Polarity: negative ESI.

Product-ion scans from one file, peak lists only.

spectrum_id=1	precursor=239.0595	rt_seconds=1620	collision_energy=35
|mz|Rel. Int.|
|---:|---:|
|224.0279|127|
|223.0281|999|
|96.9599|26|
//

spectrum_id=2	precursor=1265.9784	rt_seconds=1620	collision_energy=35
|mz|Rel. Int.|
|---:|---:|
|1106.9663|146|
|1105.9647|999|
|1005.9705|137|
//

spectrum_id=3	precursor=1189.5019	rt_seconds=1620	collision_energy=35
|mz|Rel. Int.|
|---:|---:|
|606.2406|124|
|605.2385|999|
|583.2564|101|
//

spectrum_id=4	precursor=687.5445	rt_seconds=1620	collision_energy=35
|mz|Rel. Int.|
|---:|---:|
|687.5443|999|
|642.4863|21|
|617.4736|75|
|616.4705|717|
|598.4600|206|
|450.3181|29|
|449.3149|555|
|431.3043|38|
|421.2835|21|
|255.2333|43|
//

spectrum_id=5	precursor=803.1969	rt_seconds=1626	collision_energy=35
|mz|Rel. Int.|
|---:|---:|
|785.4751|22|
|767.3545|23|
|743.5415|490|
|742.5383|999|
|735.4976|28|
|313.0779|35|
|239.0589|80|
|223.0274|22|
//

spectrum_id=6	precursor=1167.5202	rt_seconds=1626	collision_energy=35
|mz|Rel. Int.|
|---:|---:|
|1006.9758|30|
|584.2589|136|
|583.2561|999|
//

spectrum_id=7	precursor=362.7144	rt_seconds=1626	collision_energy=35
|mz|Rel. Int.|
|---:|---:|
|362.7140|177|
|345.8651|61|
|345.2793|59|
|345.1711|87|
|344.8644|713|
|344.1945|56|
|329.1633|52|
|328.6635|161|
|328.1617|382|
|319.3002|205|
|319.2643|56|
|319.1910|103|
|319.1547|33|
|318.9793|999|
|318.2882|41|
|318.1786|74|
|317.2845|50|
|316.8699|120|
|305.8994|33|
|294.9530|50|
|294.8858|154|
|294.7929|86|
|283.2276|130|
|281.1393|85|
|267.1235|34|
|266.1478|99|
|265.1442|163|
|263.1286|160|
|255.2326|340|
|251.1286|56|
|249.1129|110|
|235.8970|34|
|226.9656|62|
|223.1335|53|
|181.0499|37|
|174.9554|64|
//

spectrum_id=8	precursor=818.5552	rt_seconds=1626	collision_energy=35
|mz|Rel. Int.|
|---:|---:|
|759.5366|282|
|758.5333|999|
//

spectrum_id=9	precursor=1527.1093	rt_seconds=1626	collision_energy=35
|mz|Rel. Int.|
|---:|---:|
|1468.0913|140|
|1467.0891|186|
|825.5460|24|
|824.5424|73|
|765.5251|21|
|764.5221|83|
|748.5699|145|
|747.5644|507|
|688.5470|241|
|687.5432|999|
//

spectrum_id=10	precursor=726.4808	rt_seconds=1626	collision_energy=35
|mz|Rel. Int.|
|---:|---:|
|595.3844|290|
|594.3833|999|
|279.2327|24|
//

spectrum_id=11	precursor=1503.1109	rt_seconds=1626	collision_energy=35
|mz|Rel. Int.|
|---:|---:|
|1444.0931|137|
|1443.0898|176|
|800.5450|71|
|748.5690|135|
|747.5644|501|
|744.5534|44|
|743.5392|27|
|742.5366|28|
|740.5213|73|
|688.5468|233|
|687.5434|999|
//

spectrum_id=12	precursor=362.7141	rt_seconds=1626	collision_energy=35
|mz|Rel. Int.|
|---:|---:|
|362.7140|258|
|345.2798|40|
|345.2441|26|
|344.8645|108|
|319.3007|30|
|319.1690|49|
|318.9794|999|
|318.1654|227|
|295.2638|76|
|283.2279|31|
|255.2328|250|
|235.8972|28|
|126.9042|31|
//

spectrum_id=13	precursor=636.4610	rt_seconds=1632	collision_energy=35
|mz|Rel. Int.|
|---:|---:|
|617.4755|26|
|577.4418|203|
|576.4391|999|
//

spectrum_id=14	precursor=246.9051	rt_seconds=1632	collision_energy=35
|mz|Rel. Int.|
|---:|---:|
|181.9923|34|
|180.9890|999|
|130.9921|234|
|96.9596|41|
//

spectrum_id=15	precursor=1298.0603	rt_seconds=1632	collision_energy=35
|mz|Rel. Int.|
|---:|---:|
|1238.9862|23|
|688.5469|105|
|687.5434|347|
|596.4965|231|
|595.4932|999|
|595.2880|44|
|594.4810|34|
|577.4829|57|
|539.4304|62|
//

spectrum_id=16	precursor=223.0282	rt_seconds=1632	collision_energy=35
|mz|Rel. Int.|
|---:|---:|
|223.0281|439|
|207.9964|39|
|206.9968|999|
|194.0818|23|
|178.9483|157|
|164.0019|36|
|163.0068|81|
|149.0093|49|
|136.9911|35|
|96.9599|102|
|93.0012|33|
|74.9908|177|
//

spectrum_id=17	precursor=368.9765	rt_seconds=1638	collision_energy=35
|mz|Rel. Int.|
|---:|---:|
|218.9861|683|
|168.9894|999|
|118.9927|51|
//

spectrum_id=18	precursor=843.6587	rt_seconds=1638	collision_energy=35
|mz|Rel. Int.|
|---:|---:|
|794.5680|44|
|784.6421|327|
|783.6376|999|
//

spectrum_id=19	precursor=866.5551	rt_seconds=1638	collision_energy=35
|mz|Rel. Int.|
|---:|---:|
|807.5371|287|
|806.5328|999|
//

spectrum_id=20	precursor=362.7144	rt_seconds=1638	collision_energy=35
|mz|Rel. Int.|
|---:|---:|
|362.7139|219|
|345.1711|72|
|344.8645|158|
|344.1947|38|
|319.3003|44|
|319.2644|20|
|319.1813|86|
|318.9796|444|
|318.1791|999|
|317.1757|77|
|316.8697|23|
|301.1807|23|
|293.0988|21|
|281.1393|45|
|266.1481|67|
|265.1447|60|
|263.1289|96|
|255.2331|369|
|251.1292|32|
|249.1103|115|
|248.1056|46|
|223.1339|28|
|126.9054|23|
//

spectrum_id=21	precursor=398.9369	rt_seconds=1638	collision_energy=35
|mz|Rel. Int.|
|---:|---:|
|398.9361|999|
|380.3251|13|
|380.2226|14|
|355.2989|11|
|324.1603|16|
|318.9796|20|
|229.9477|22|
|168.9894|83|
|118.9925|20|
//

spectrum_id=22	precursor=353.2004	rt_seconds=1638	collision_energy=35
|mz|Rel. Int.|
|---:|---:|
|353.1987|999|
|335.2072|8|
|183.0121|31|
|177.0913|14|
|122.9759|38|
//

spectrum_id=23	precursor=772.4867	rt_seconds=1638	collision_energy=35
|mz|Rel. Int.|
|---:|---:|
|727.4816|340|
|726.4798|999|
|713.5595|413|
|613.3963|32|
|612.3935|111|
|327.2325|30|
//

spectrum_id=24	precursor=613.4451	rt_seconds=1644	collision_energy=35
|mz|Rel. Int.|
|---:|---:|
|613.4446|999|
|596.4374|8|
|595.4928|124|
|595.4340|178|
|594.4808|24|
|577.4825|18|
|577.4237|6|
|569.4552|19|
|567.4397|7|
|482.2929|53|
|481.2990|20|
|480.2969|20|
|473.3247|5|
|455.3147|7|
|443.3145|14|
|441.3351|28|
|423.3248|6|
|411.3245|11|
|409.3086|14|
|389.3430|6|
|333.2051|6|
|331.1896|11|
|317.2100|15|
|315.2542|9|
|315.1944|9|
|313.2386|6|
|301.2151|8|
|299.1996|7|
|297.2439|18|
|293.2129|16|
|279.2334|5|
|223.0958|16|
|222.0879|16|
|193.0852|14|
//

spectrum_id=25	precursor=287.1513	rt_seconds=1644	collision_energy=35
|mz|Rel. Int.|
|---:|---:|
|242.1494|107|
|241.1456|999|
|112.9851|34|
//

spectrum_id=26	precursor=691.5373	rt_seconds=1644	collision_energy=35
|mz|Rel. Int.|
|---:|---:|
|674.3810|24|
|673.3770|57|
|663.3049|23|
|655.3649|24|
|646.5332|339|
|645.5308|999|
//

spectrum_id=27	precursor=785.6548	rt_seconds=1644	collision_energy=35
|mz|Rel. Int.|
|---:|---:|
|785.6542|999|
|767.3497|9|
|726.5431|7|
|714.5801|87|
|696.5689|25|
|654.3500|11|
|449.3145|49|
|435.2991|7|
|281.2481|6|
|279.2324|5|
//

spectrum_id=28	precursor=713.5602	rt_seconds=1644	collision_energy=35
|mz|Rel. Int.|
|---:|---:|
|713.5603|999|
|668.5028|27|
|667.6439|33|
|666.6392|59|
|643.4902|45|
|642.4862|592|
|624.4758|174|
|599.3203|34|
|452.2783|14|
|449.3150|91|
|447.2994|328|
|429.2885|24|
|283.2647|24|
|281.2490|23|
|280.2367|20|
|279.2334|193|
|255.2334|25|
|253.2177|24|
|251.2021|21|
//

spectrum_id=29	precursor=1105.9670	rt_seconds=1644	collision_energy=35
|mz|Rel. Int.|
|---:|---:|
|1086.9609|162|
|1085.9583|999|
|1065.9518|98|
|893.9587|55|
|875.9669|22|
|843.9401|20|
|743.9481|38|
|643.9544|37|
//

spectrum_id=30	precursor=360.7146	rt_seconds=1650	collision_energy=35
|mz|Rel. Int.|
|---:|---:|
|360.7144|98|
|344.9590|37|
|343.9619|46|
|343.1914|145|
|343.1553|24|
|317.2846|36|
|317.1757|999|
|292.1317|32|
|292.0953|31|
|265.1446|419|
|251.1290|38|
|248.1056|132|
|247.1340|23|
|235.1341|39|
//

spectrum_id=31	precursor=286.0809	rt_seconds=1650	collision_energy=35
|mz|Rel. Int.|
|---:|---:|
|267.1963|68|
|241.1458|775|
|226.1348|107|
|112.9857|999|
//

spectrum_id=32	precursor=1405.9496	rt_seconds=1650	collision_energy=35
|mz|Rel. Int.|
|---:|---:|
|1386.9415|203|
|1385.9388|999|
|1365.9331|141|
|1193.9369|51|
|1093.9465|38|
|1073.9396|23|
|943.9345|48|
|843.9425|52|
|795.6379|28|
|743.9478|22|
|595.4928|124|
|593.4766|39|
//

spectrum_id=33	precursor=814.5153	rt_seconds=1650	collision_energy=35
|mz|Rel. Int.|
|---:|---:|
|765.5258|322|
|764.5223|999|
|755.5752|27|
|754.5754|85|
//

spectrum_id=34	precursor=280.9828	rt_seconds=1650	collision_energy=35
|mz|Rel. Int.|
|---:|---:|
|264.9845|43|
|263.1636|27|
|263.1288|655|
|262.2249|157|
|262.0429|118|
|254.2565|186|
|253.2536|999|
|253.1228|119|
|246.0740|43|
|239.1293|69|
|238.2258|68|
|237.9905|107|
|237.2225|546|
|237.1850|127|
|237.1490|90|
|236.8168|120|
|234.0977|31|
|223.1338|237|
|219.1387|71|
|212.0686|288|
|210.1606|137|
|197.0813|72|
|195.0657|207|
|193.1345|456|
|179.0710|40|
|172.0877|270|
|155.0711|137|
|153.0918|21|
|143.8915|143|
|135.0813|26|
|130.9925|219|
|126.9048|119|
|118.9924|93|
|108.9907|76|
|98.9652|234|
|96.9605|808|
//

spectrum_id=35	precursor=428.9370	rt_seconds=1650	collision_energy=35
|mz|Rel. Int.|
|---:|---:|
|411.3621|88|
|411.3266|247|
|411.2910|70|
|385.3818|55|
|385.3473|999|
|385.3120|92|
|385.2219|74|
|384.3352|53|
|384.2178|320|
|369.1597|50|
|361.2016|99|
|330.9804|43|
|304.2283|162|
|298.2463|37|
|284.9780|295|
|234.9814|454|
|184.9844|58|
//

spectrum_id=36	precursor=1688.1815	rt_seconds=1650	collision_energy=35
|mz|Rel. Int.|
|---:|---:|
|1629.1644|688|
|1628.1604|831|
|1563.1399|36|
|880.6003|20|
|879.5926|376|
|878.5896|931|
|855.5910|237|
|854.5891|799|
|820.5793|74|
|819.5738|389|
|818.5687|999|
|795.5728|145|
|794.5673|781|
|793.6293|47|
|793.5549|87|
|792.5541|23|
//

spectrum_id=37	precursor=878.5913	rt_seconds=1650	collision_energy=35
|mz|Rel. Int.|
|---:|---:|
|819.5733|289|
|818.5692|999|
//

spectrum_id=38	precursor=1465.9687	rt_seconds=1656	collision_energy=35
|mz|Rel. Int.|
|---:|---:|
|1306.9545|196|
|1305.9517|999|
|1205.9585|258|
|1105.9646|111|
//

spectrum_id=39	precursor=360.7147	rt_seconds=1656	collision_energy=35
|mz|Rel. Int.|
|---:|---:|
|360.7139|30|
|343.1911|400|
|343.1562|57|
|317.2844|37|
|317.2104|64|
|317.1756|760|
|292.1315|85|
|292.0947|30|
|265.1444|999|
|259.1337|28|
|251.1288|95|
|248.1418|23|
|248.1052|100|
|247.1338|56|
|235.1339|88|
|233.1182|25|
|221.1544|21|
|196.0740|43|
|195.0661|27|
//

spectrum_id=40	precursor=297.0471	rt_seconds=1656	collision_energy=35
|mz|Rel. Int.|
|---:|---:|
|297.0469|228|
|282.0158|161|
|281.0157|999|
|279.2328|185|
|265.9841|22|
|264.9844|113|
|230.9861|21|
|183.1390|218|
|183.0121|31|
|171.1025|25|
//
